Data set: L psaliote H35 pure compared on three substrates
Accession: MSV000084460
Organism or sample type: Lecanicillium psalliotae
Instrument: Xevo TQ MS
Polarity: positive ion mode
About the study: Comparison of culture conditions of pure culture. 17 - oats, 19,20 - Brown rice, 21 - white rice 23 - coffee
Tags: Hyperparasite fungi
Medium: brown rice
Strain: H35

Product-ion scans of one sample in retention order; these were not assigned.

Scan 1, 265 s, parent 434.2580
```text
mz:374.2528 int:100
mz:388.2702 int:37
mz:416.2586 int:35
mz:328.2465 int:29
mz:375.2551 int:26
mz:156.1014 int:24
mz:389.2704 int:22
mz:356.2401 int:18
mz:288.1793 int:15
mz:370.2566 int:14
```

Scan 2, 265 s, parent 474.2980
```text
mz:456.2935 int:100
mz:414.2806 int:70
mz:474.3022 int:60
mz:396.2711 int:49
mz:364.2461 int:36
mz:457.2958 int:36
mz:354.2605 int:23
mz:336.2540 int:20
mz:415.2901 int:18
mz:301.1802 int:12
```

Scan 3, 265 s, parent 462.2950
```text
mz:443.2827 int:100
mz:362.1596 int:91
mz:416.3007 int:75
mz:444.2907 int:71
mz:276.1181 int:59
mz:398.2872 int:43
mz:356.2736 int:39
mz:250.1418 int:34
mz:220.0971 int:34
mz:401.2704 int:32
```

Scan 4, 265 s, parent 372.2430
```text
mz:301.1895 int:100
mz:294.2414 int:51
mz:357.2155 int:35
mz:312.2500 int:32
mz:356.2771 int:30
mz:326.1005 int:29
mz:344.1108 int:25
mz:372.2472 int:20
mz:330.2644 int:19
mz:354.2617 int:16
```

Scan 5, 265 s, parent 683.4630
```text
mz:358.2576 int:100
mz:290.1378 int:99
mz:180.0655 int:94
mz:154.0863 int:84
mz:111.0828 int:83
mz:262.1057 int:81
mz:665.4033 int:74
mz:312.2574 int:71
mz:493.1424 int:68
mz:330.2582 int:68
```

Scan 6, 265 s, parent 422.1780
```text
mz:392.0792 int:100
mz:351.1104 int:46
mz:406.1277 int:38
mz:364.0800 int:35
mz:336.0851 int:33
mz:380.1312 int:30
mz:380.1074 int:29
mz:352.1189 int:26
mz:308.0573 int:25
mz:407.2931 int:25
```

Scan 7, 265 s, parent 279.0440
```text
mz:201.0460 int:100
mz:264.1579 int:28
mz:220.1679 int:23
mz:207.1210 int:18
mz:154.0858 int:17
mz:221.1694 int:16
mz:264.1050 int:15
mz:195.0675 int:14
mz:192.1728 int:14
mz:237.0894 int:13
```

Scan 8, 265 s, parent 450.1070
```text
mz:435.1882 int:100
mz:393.0600 int:78
mz:372.0921 int:51
mz:436.1873 int:35
mz:410.0921 int:17
mz:418.0934 int:16
mz:362.1016 int:16
mz:392.1187 int:15
mz:423.2265 int:15
mz:362.1617 int:14
```

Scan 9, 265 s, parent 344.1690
```text
mz:329.0692 int:100
mz:192.0654 int:65
mz:238.1737 int:57
mz:318.0746 int:40
mz:315.1217 int:39
mz:280.1891 int:35
mz:302.0916 int:31
mz:327.1276 int:30
mz:189.0529 int:29
mz:325.1025 int:29
```

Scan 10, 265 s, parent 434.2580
```text
mz:374.2539 int:100
mz:375.2552 int:28
mz:328.2468 int:27
mz:388.2650 int:27
mz:156.1009 int:20
mz:356.2360 int:19
mz:416.2623 int:18
mz:362.1023 int:17
mz:364.0785 int:17
mz:370.2559 int:14
```

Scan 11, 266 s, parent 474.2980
```text
mz:474.3025 int:100
mz:456.2946 int:76
mz:396.2722 int:59
mz:414.2839 int:59
mz:364.2457 int:32
mz:457.2983 int:21
mz:354.2618 int:19
mz:438.2888 int:17
mz:336.2566 int:16
mz:251.1975 int:15
```

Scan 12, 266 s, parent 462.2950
```text
mz:462.3004 int:100
mz:362.1594 int:65
mz:276.1242 int:35
mz:444.2844 int:29
mz:447.2473 int:25
mz:402.2838 int:25
mz:443.2779 int:23
mz:220.0956 int:22
mz:384.2716 int:21
mz:426.2905 int:21
```

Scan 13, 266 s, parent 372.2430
```text
mz:301.1901 int:100
mz:357.2182 int:74
mz:356.2783 int:57
mz:294.2437 int:48
mz:356.2411 int:41
mz:312.2527 int:39
mz:318.0561 int:39
mz:224.1630 int:38
mz:344.1114 int:36
mz:330.1872 int:33
```

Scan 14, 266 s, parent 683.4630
```text
mz:652.1598 int:100
mz:288.0809 int:59
mz:640.1437 int:54
mz:481.1066 int:52
mz:289.0737 int:48
mz:154.0853 int:47
mz:262.1098 int:46
mz:320.1137 int:45
mz:312.2498 int:41
mz:319.1154 int:40
```

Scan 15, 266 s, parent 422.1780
```text
mz:422.1798 int:100
mz:392.0872 int:82
mz:406.1277 int:67
mz:352.1188 int:59
mz:379.0902 int:47
mz:241.0997 int:42
mz:364.0905 int:41
mz:351.0791 int:38
mz:392.0604 int:38
mz:326.1313 int:38
```

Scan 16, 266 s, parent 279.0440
```text
mz:201.0457 int:100
mz:262.2515 int:72
mz:222.0821 int:15
mz:234.1494 int:14
mz:107.0869 int:14
mz:260.1669 int:13
mz:235.0699 int:12
mz:93.0702 int:10
mz:176.0684 int:10
mz:264.0957 int:10
```

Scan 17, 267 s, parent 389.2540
```text
mz:245.2004 int:100
mz:174.1147 int:64
mz:244.1934 int:49
mz:318.1938 int:30
mz:329.2557 int:23
mz:246.2041 int:15
mz:233.2021 int:14
mz:300.1834 int:11
mz:374.2541 int:9
mz:371.2693 int:9
```

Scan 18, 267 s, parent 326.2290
```text
mz:280.2639 int:100
mz:281.2667 int:23
mz:308.2580 int:22
mz:262.2518 int:6
mz:288.1784 int:5
mz:224.1637 int:5
mz:266.1737 int:5
mz:309.2609 int:4
mz:270.1690 int:4
mz:242.1752 int:3
```

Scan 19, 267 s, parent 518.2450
```text
mz:486.2110 int:100
mz:347.1482 int:60
mz:373.1280 int:53
mz:487.2158 int:34
mz:518.2390 int:18
mz:374.1295 int:14
mz:348.1511 int:14
mz:315.1225 int:11
mz:345.1319 int:8
mz:317.1375 int:8
```

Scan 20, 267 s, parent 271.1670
```text
mz:200.1323 int:100
mz:257.0097 int:39
mz:254.0418 int:23
mz:243.0713 int:18
mz:201.1334 int:16
mz:224.1624 int:15
mz:245.0404 int:14
mz:168.0614 int:10
mz:147.1170 int:10
mz:216.0820 int:10
```

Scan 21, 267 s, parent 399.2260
```text
mz:354.2640 int:100
mz:294.2422 int:89
mz:358.2562 int:67
mz:340.2466 int:65
mz:336.2526 int:53
mz:312.2524 int:42
mz:382.2580 int:38
mz:276.2311 int:37
mz:322.2352 int:23
mz:295.2455 int:21
```

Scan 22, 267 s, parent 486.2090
```text
mz:486.2111 int:100
mz:373.1266 int:33
mz:468.1622 int:10
mz:374.1291 int:8
mz:373.0541 int:6
mz:317.1400 int:4
mz:345.1339 int:3
mz:442.2166 int:3
mz:346.1329 int:3
mz:443.2121 int:2
```

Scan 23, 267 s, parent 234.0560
```text
mz:220.0280 int:100
mz:219.0305 int:98
mz:207.0729 int:93
mz:163.0753 int:65
mz:210.1958 int:60
mz:151.1177 int:58
mz:161.0585 int:49
mz:192.0627 int:43
mz:205.0866 int:42
mz:221.1386 int:40
```

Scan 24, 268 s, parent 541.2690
```text
mz:485.1922 int:100
mz:523.2436 int:87
mz:523.1213 int:84
mz:368.1504 int:80
mz:524.2296 int:71
mz:400.1677 int:66
mz:525.2383 int:64
mz:524.2697 int:60
mz:498.2185 int:60
mz:410.1236 int:54
```

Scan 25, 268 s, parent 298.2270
```text
mz:271.0555 int:100
mz:269.0816 int:91
mz:281.0830 int:86
mz:280.2599 int:75
mz:283.0559 int:74
mz:270.0401 int:72
mz:282.2430 int:66
mz:281.0453 int:59
mz:257.0882 int:57
mz:251.0692 int:54
```

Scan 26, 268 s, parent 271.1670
```text
mz:257.0074 int:100
mz:253.0857 int:27
mz:243.0599 int:23
mz:219.0677 int:16
mz:214.0897 int:16
mz:229.0996 int:13
mz:187.0676 int:13
mz:247.0806 int:10
mz:255.0249 int:10
mz:229.0116 int:10
```

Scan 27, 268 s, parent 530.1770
```text
mz:505.1266 int:100
mz:435.0728 int:67
mz:367.0771 int:65
mz:499.2008 int:63
mz:208.1318 int:37
mz:512.2247 int:36
mz:514.1948 int:35
mz:411.1008 int:29
mz:235.1199 int:28
mz:339.0869 int:27
```

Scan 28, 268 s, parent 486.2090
```text
mz:486.2099 int:100
mz:468.1636 int:29
mz:373.1248 int:27
mz:443.2093 int:11
mz:323.0847 int:7
mz:391.0452 int:7
mz:469.1657 int:6
mz:262.1079 int:5
mz:442.2155 int:5
mz:345.1282 int:4
```

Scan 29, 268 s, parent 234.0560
```text
mz:219.0304 int:100
mz:147.0919 int:39
mz:175.0411 int:35
mz:207.0754 int:31
mz:165.0213 int:28
mz:178.0558 int:25
mz:190.0627 int:25
mz:208.0838 int:25
mz:205.0649 int:24
mz:193.0240 int:23
```

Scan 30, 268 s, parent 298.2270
```text
mz:280.2650 int:100
mz:282.2417 int:97
mz:279.2529 int:81
mz:283.0612 int:53
mz:264.2286 int:53
mz:271.0589 int:38
mz:270.0430 int:32
mz:273.0557 int:31
mz:197.0946 int:30
mz:281.2686 int:29
```
